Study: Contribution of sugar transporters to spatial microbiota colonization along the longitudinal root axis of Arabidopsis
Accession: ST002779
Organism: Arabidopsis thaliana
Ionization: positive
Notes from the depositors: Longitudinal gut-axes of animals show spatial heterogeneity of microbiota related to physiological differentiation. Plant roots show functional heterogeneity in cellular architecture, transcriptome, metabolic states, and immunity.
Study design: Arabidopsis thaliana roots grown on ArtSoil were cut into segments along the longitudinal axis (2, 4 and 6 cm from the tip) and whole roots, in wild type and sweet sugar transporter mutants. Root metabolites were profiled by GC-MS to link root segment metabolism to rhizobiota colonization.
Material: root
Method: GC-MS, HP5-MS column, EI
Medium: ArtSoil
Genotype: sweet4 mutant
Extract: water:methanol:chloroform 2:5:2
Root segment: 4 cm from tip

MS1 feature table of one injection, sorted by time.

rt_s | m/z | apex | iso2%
523 | 144.1 | 6.3e3 | -
523 | 286.0 | 2.6e3 | -
523 | 145.1 | 1.8e3 | -
524 | 98.1 | 2.4e3 | -
524 | 141.1 | 1.9e3 | -
524 | 85.1 | 1.5e4 | -
524 | 173.0 | 7.5e3 | -
524 | 101.0 | 4.0e3 | -
524 | 129.0 | 3.8e3 | -
524 | 99.1 | 5.1e3 | -
525 | 137.0 | 2.9e3 | -
525 | 181.0 | 9.5e3 | -
525 | 155.0 | 8.0e3 | -
525 | 171.0 | 3.6e3 | -
525 | 162.9 | 3.6e3 | -
525 | 164.9 | 1.9e3 | -
527 | 265.0 | 2.0e3 | -
527 | 211.1 | 6.4e3 | -
527 | 83.0 | 3.4e3 | -
527 | 112.1 | 2.6e3 | -
527 | 68.0 | 3.0e3 | -
527 | 236.0 | 1.8e3 | -
528 | 183.0 | 1.4e4 | -
528 | 341.0 | 3.3e3 | 24
529 | 231.1 | 5.9e3 | 14
530 | 136.1 | 1.4e4 | 7
530 | 106.0 | 8.4e3 | -
532 | 118.0 | 4.1e3 | -
532 | 86.0 | 2.8e3 | -
532 | 86.9 | 2.2e3 | -
532 | 114.0 | 2.1e3 | -
532 | 221.0 | 2.1e3 | 16
532 | 219.1 | 1.6e4 | -
532 | 146.1 | 9.2e3 | -
532 | 132.0 | 6.5e3 | -
532 | 220.1 | 5.4e3 | -
532 | 129.0 | 2.7e3 | -
532 | 101.0 | 2.5e3 | -
532 | 128.0 | 2.3e3 | -
532 | 119.0 | 1.9e3 | -
532 | 100.0 | 6.9e3 | -
532 | 260.0 | 2.0e3 | 19
532 | 170.0 | 2.0e3 | -
532 | 233.1 | 1.8e3 | -
534 | 115.0 | 7.7e3 | -
534 | 103.0 | 5.0e3 | -
534 | 232.1 | 6.0e3 | -
534 | 216.1 | 4.1e3 | -
534 | 116.0 | 2.4e3 | -
534 | 108.6 | 1.8e3 | -
536 | 341.0 | 2.9e3 | 25
536 | 160.1 | 3.6e3 | 7
536 | 156.1 | 3.5e3 | -
536 | 85.1 | 1.4e4 | -
536 | 84.0 | 5.5e3 | -
536 | 99.1 | 4.2e3 | -
536 | 141.1 | 3.0e3 | -
536 | 97.0 | 2.5e3 | -
536 | 71.1 | 1.2e4 | -
538 | 245.0 | 1.8e3 | -
540 | 117.0 | 7.4e3 | -
540 | 203.1 | 1.8e3 | -
540 | 201.0 | 1.8e3 | -
540 | 112.1 | 4.0e3 | -
540 | 256.0 | 2.9e3 | -
540 | 162.0 | 2.1e3 | -
541 | 87.0 | 3.2e3 | -
541 | 102.0 | 2.6e3 | -
541 | 158.0 | 2.1e3 | -
541 | 276.1 | 1.4e4 | 16
541 | 100.0 | 1.3e4 | -
541 | 246.1 | 3.7e3 | -
541 | 101.0 | 3.4e3 | -
541 | 119.0 | 1.8e3 | -
542 | 133.0 | 1.5e4 | -
542 | 143.0 | 1.8e3 | -
542 | 172.0 | 1.6e4 | -
542 | 129.0 | 1.1e4 | -
542 | 116.0 | 7.6e3 | -
542 | 61.0 | 3.7e3 | -
542 | 115.0 | 3.2e3 | -
542 | 262.1 | 2.9e3 | -
542 | 173.0 | 1.0e4 | -
542 | 218.1 | 5.2e3 | -
542 | 145.0 | 2.5e3 | -
542 | 219.0 | 1.8e3 | -
543 | 111.0 | 2.1e3 | -
543 | 217.0 | 1.8e3 | -
543 | 183.0 | 3.5e3 | -
543 | 156.1 | 2.8e3 | -
545 | 98.1 | 2.2e3 | -
545 | 267.0 | 2.0e3 | -
546 | 191.0 | 2.3e3 | -
546 | 310.9 | 2.3e3 | 29
546 | 431.1 | 1.4e4 | 12
546 | 207.0 | 5.7e3 | 16
546 | 345.0 | 2.2e3 | -
546 | 116.0 | 3.6e3 | -
548 | 111.1 | 2.0e3 | -
548 | 141.1 | 1.7e3 | -
548 | 113.1 | 8.8e3 | -
548 | 84.1 | 6.8e3 | -
548 | 70.1 | 6.8e3 | -
548 | 99.1 | 6.5e3 | -
548 | 155.1 | 5.2e3 | -
548 | 83.1 | 3.4e3 | -
548 | 169.2 | 3.2e3 | -
548 | 112.1 | 2.5e3 | -
548 | 203.1 | 2.2e3 | -
549 | 185.0 | 2.3e3 | -
549 | 254.1 | 3.3e3 | 14
549 | 180.0 | 2.8e3 | -
551 | 129.0 | 1.9e3 | -
553 | 221.0 | 2.9e3 | -
553 | 183.0 | 2.0e3 | -
553 | 207.0 | 4.0e3 | -
556 | 227.1 | 7.4e3 | -
556 | 129.0 | 2.2e3 | -
556 | 100.0 | 3.2e3 | -
556 | 202.0 | 1.9e3 | -
556 | 186.0 | 1.7e3 | -
557 | 205.1 | 3.2e3 | -
557 | 292.1 | 8.5e3 | 13
557 | 189.1 | 8.4e3 | -
557 | 102.0 | 2.5e3 | -
557 | 190.0 | 2.2e3 | -
557 | 118.0 | 2.1e3 | -
557 | 103.0 | 7.3e3 | -
557 | 119.0 | 2.5e3 | -
558 | 117.0 | 7.7e3 | -
558 | 101.0 | 6.1e3 | -
558 | 116.0 | 6.1e3 | -
558 | 222.0 | 2.4e3 | -
559 | 184.0 | 1.2e4 | -
559 | 86.0 | 2.1e3 | -
560 | 285.1 | 4.0e3 | 13
560 | 174.0 | 2.1e3 | -
561 | 113.1 | 2.5e3 | -
561 | 241.1 | 5.5e3 | 11
561 | 99.0 | 3.1e3 | -
561 | 255.0 | 2.8e3 | -
561 | 256.1 | 2.8e3 | -
562 | 143.0 | 4.2e3 | -
565 | 103.0 | 5.3e3 | -
565 | 191.0 | 2.0e3 | -
567 | 221.1 | 9.3e3 | -
567 | 281.0 | 5.0e3 | 20
567 | 222.0 | 2.6e3 | -
567 | 267.0 | 4.1e3 | -
567 | 355.1 | 4.0e3 | -
567 | 443.1 | 3.7e3 | -
567 | 356.0 | 1.9e3 | -
568 | 217.1 | 2.3e3 | -
568 | 444.1 | 1.8e3 | -
570 | 207.1 | 4.7e3 | -
570 | 159.0 | 1.9e3 | -
571 | 132.0 | 1.0e4 | -
571 | 171.1 | 2.8e3 | -
571 | 187.1 | 2.5e3 | -
571 | 119.0 | 2.3e3 | -
571 | 101.0 | 1.8e3 | -
571 | 185.0 | 1.8e3 | -
571 | 110.1 | 1.6e4 | -
571 | 95.1 | 1.6e4 | -
571 | 67.0 | 7.7e3 | -
571 | 81.1 | 7.6e3 | -
571 | 86.1 | 4.6e3 | -
571 | 141.1 | 2.4e3 | -
571 | 143.1 | 2.3e3 | -
571 | 96.1 | 1.6e4 | -
571 | 70.1 | 1.6e4 | -
571 | 82.1 | 1.2e4 | -
571 | 157.1 | 7.3e3 | -
571 | 153.1 | 2.5e3 | -
571 | 68.1 | 2.7e3 | -
571 | 155.1 | 2.5e3 | -
571 | 154.1 | 1.8e3 | -
573 | 255.1 | 2.4e3 | -
573 | 256.1 | 6.1e3 | 13
576 | 151.0 | 3.7e3 | -
576 | 193.0 | 1.2e4 | 10
576 | 91.0 | 3.8e3 | -
576 | 119.0 | 1.3e4 | 9
576 | 113.1 | 5.4e3 | -
576 | 129.0 | 5.3e3 | -
576 | 145.0 | 2.9e3 | -
576 | 134.0 | 1.6e4 | -
576 | 163.1 | 1.6e4 | 12
576 | 172.0 | 1.5e4 | -
576 | 102.0 | 1.4e4 | -
576 | 144.0 | 1.0e4 | -
576 | 86.1 | 9.3e3 | -
576 | 70.0 | 9.2e3 | -
576 | 118.0 | 9.0e3 | -
576 | 89.0 | 8.9e3 | -
576 | 158.1 | 8.7e3 | -
576 | 135.0 | 7.3e3 | -
576 | 88.0 | 7.2e3 | -
576 | 87.0 | 6.7e3 | -
576 | 71.1 | 6.7e3 | -
576 | 175.0 | 6.7e3 | -
576 | 85.1 | 6.6e3 | -
576 | 202.1 | 6.3e3 | -
576 | 173.1 | 5.1e3 | -
576 | 61.0 | 5.1e3 | -
576 | 159.0 | 5.0e3 | -
576 | 142.0 | 4.8e3 | -
576 | 262.1 | 4.6e3 | 13
576 | 143.0 | 4.4e3 | -
576 | 84.0 | 4.3e3 | -
576 | 98.0 | 4.3e3 | -
576 | 128.0 | 4.2e3 | -
576 | 160.0 | 4.1e3 | -
576 | 162.0 | 3.8e3 | -
576 | 291.1 | 2.6e3 | -
576 | 232.1 | 2.3e3 | -
576 | 223.1 | 2.2e3 | 16
576 | 161.0 | 1.7e3 | -
576 | 231.0 | 3.6e3 | -
576 | 176.0 | 2.5e3 | -
576 | 260.1 | 2.4e3 | -
579 | 230.1 | 2.9e3 | -
579 | 221.0 | 3.3e3 | -
579 | 215.1 | 2.8e3 | -
580 | 129.0 | 4.5e3 | -
583 | 202.0 | 2.3e3 | -
583 | 142.0 | 3.3e3 | -
585 | 157.0 | 2.9e3 | -
585 | 111.0 | 2.7e3 | -
585 | 128.0 | 2.1e3 | -
586 | 247.0 | 2.1e3 | -
586 | 233.1 | 2.5e3 | -
586 | 117.0 | 8.9e3 | -
586 | 306.1 | 4.4e3 | 19
586 | 234.1 | 2.6e3 | -
587 | 198.0 | 2.6e3 | -
588 | 240.0 | 4.6e3 | 10
589 | 221.1 | 7.3e3 | -
589 | 335.1 | 3.5e3 | 24
589 | 281.0 | 2.1e3 | -
589 | 218.0 | 2.1e3 | -
589 | 116.1 | 1.3e4 | -
589 | 133.0 | 9.5e3 | -
589 | 245.1 | 7.5e3 | 12
589 | 101.0 | 4.4e3 | -
589 | 217.0 | 4.2e3 | -
589 | 175.0 | 2.6e3 | -
589 | 150.0 | 2.4e3 | -
589 | 203.1 | 7.5e3 | 15
589 | 144.1 | 5.7e3 | -
589 | 115.0 | 3.1e3 | -
589 | 191.0 | 1.8e3 | -
590 | 91.0 | 2.6e3 | -
590 | 145.1 | 1.4e4 | -
590 | 111.1 | 5.1e3 | -
590 | 219.0 | 2.5e3 | -
590 | 303.2 | 2.3e3 | 20
590 | 95.0 | 2.1e3 | -
593 | 171.1 | 2.8e3 | -
594 | 146.1 | 5.8e3 | -
594 | 158.0 | 4.3e3 | -
594 | 135.0 | 3.1e3 | -
594 | 61.0 | 2.2e3 | -
594 | 161.0 | 1.7e3 | -
594 | 177.0 | 1.7e3 | -
594 | 132.0 | 1.6e4 | -
594 | 102.0 | 1.3e4 | -
594 | 204.1 | 1.2e4 | -
594 | 114.1 | 1.1e4 | -
594 | 230.1 | 9.4e3 | -
594 | 191.1 | 9.1e3 | 12
594 | 103.0 | 8.3e3 | 23
594 | 115.0 | 7.2e3 | -
594 | 186.1 | 5.8e3 | -
594 | 159.1 | 5.6e3 | -
594 | 172.1 | 5.4e3 | -
594 | 174.1 | 5.3e3 | -
594 | 160.0 | 5.1e3 | -
594 | 216.1 | 4.0e3 | -
594 | 276.1 | 4.0e3 | -
594 | 205.0 | 3.9e3 | -
594 | 231.1 | 3.9e3 | -
594 | 188.0 | 3.4e3 | -
594 | 248.1 | 3.2e3 | -
594 | 163.0 | 3.1e3 | -
594 | 176.0 | 3.0e3 | -
594 | 144.0 | 2.9e3 | -
594 | 190.0 | 2.6e3 | -
594 | 189.0 | 2.2e3 | -
594 | 175.0 | 2.1e3 | -
594 | 150.0 | 2.0e3 | -
594 | 232.0 | 1.9e3 | -
594 | 223.0 | 1.7e3 | -
594 | 156.1 | 2.9e3 | -
594 | 112.1 | 1.4e4 | -
594 | 83.1 | 1.3e4 | -
594 | 126.1 | 1.3e4 | -
594 | 141.1 | 1.1e4 | -
594 | 140.1 | 8.2e3 | -
594 | 155.1 | 7.5e3 | -
594 | 111.1 | 4.2e3 | -
594 | 82.1 | 3.9e3 | -
594 | 67.0 | 3.5e3 | -
594 | 168.1 | 2.3e3 | -
595 | 98.1 | 1.6e4 | -
595 | 97.1 | 1.0e4 | -
595 | 154.1 | 5.7e3 | -
595 | 169.1 | 4.4e3 | -
595 | 173.0 | 3.1e3 | -
595 | 68.0 | 2.5e3 | -
595 | 228.1 | 6.7e3 | -
595 | 89.0 | 4.5e3 | -
595 | 157.0 | 3.5e3 | -
595 | 96.0 | 3.0e3 | -
596 | 142.0 | 3.4e3 | -
597 | 116.0 | 2.0e3 | -
597 | 174.1 | 5.5e3 | -
598 | 228.1 | 1.8e3 | -
598 | 96.0 | 1.9e3 | -
599 | 153.0 | 2.2e3 | -
599 | 337.1 | 3.9e3 | -
599 | 181.1 | 3.2e3 | -
599 | 156.0 | 2.9e3 | -
599 | 238.0 | 2.0e3 | -
599 | 157.0 | 1.9e3 | -
599 | 283.1 | 6.1e3 | 12
600 | 191.0 | 4.7e3 | -
600 | 205.0 | 1.9e3 | -
600 | 233.0 | 1.9e3 | 30
600 | 281.0 | 1.4e4 | -
600 | 355.1 | 9.0e3 | -
600 | 267.0 | 7.7e3 | 22
600 | 261.1 | 6.9e3 | 16
600 | 282.0 | 4.8e3 | -
600 | 443.1 | 4.2e3 | -
600 | 158.1 | 4.1e3 | -
600 | 356.0 | 3.7e3 | -
600 | 129.0 | 3.0e3 | -
600 | 357.0 | 2.2e3 | -
600 | 204.1 | 2.2e3 | -
600 | 186.0 | 2.1e3 | -
600 | 203.0 | 1.9e3 | -
600 | 207.0 | 3.0e3 | -
600 | 239.0 | 3.6e3 | 14
600 | 254.0 | 2.6e3 | -
600 | 85.1 | 5.4e3 | -
601 | 146.1 | 4.0e3 | -
602 | 72.1 | 1.0e4 | -
602 | 114.1 | 7.4e3 | -
602 | 112.0 | 1.8e3 | -
602 | 145.1 | 1.3e4 | -
602 | 128.1 | 5.8e3 | -
602 | 143.1 | 5.3e3 | -
602 | 111.1 | 5.3e3 | -
602 | 103.0 | 4.4e3 | -
602 | 146.1 | 3.2e3 | -
602 | 95.1 | 2.7e3 | -
602 | 98.0 | 2.2e3 | -
602 | 219.1 | 2.3e3 | -
602 | 303.1 | 2.1e3 | -
602 | 169.1 | 1.9e3 | -
603 | 174.0 | 2.4e3 | -
603 | 283.1 | 1.9e3 | -
603 | 156.0 | 1.8e3 | -
604 | 181.1 | 2.1e3 | -
604 | 139.0 | 2.1e3 | -
604 | 220.1 | 1.2e4 | -
604 | 220.0 | 1.1e4 | -
604 | 221.0 | 3.5e3 | -
604 | 154.1 | 2.9e3 | -
604 | 102.0 | 2.6e3 | -
604 | 275.1 | 1.7e3 | -
605 | 129.1 | 6.3e3 | -
605 | 143.1 | 4.8e3 | -
605 | 141.1 | 4.6e3 | -
605 | 159.1 | 3.5e3 | -
605 | 83.0 | 2.2e3 | -
605 | 61.0 | 2.1e3 | -
605 | 104.0 | 3.5e3 | -
605 | 217.0 | 1.9e3 | -
606 | 140.0 | 1.7e3 | -
608 | 169.1 | 1.8e3 | -
608 | 71.1 | 7.3e3 | -
608 | 143.0 | 3.3e3 | -
608 | 70.0 | 3.0e3 | -
608 | 97.0 | 2.5e3 | -
608 | 141.0 | 2.4e3 | -
609 | 219.1 | 2.5e3 | -
609 | 103.0 | 4.3e3 | -
609 | 99.1 | 2.7e3 | -
609 | 229.0 | 1.8e3 | -
609 | 85.1 | 5.7e3 | -
610 | 114.1 | 5.9e3 | -
612 | 373.1 | 9.8e3 | 18
613 | 185.1 | 2.1e3 | -
613 | 146.1 | 2.9e3 | -
613 | 129.1 | 2.6e3 | -
613 | 61.0 | 1.8e3 | -
613 | 130.0 | 1.7e4 | -
613 | 117.0 | 1.2e4 | -
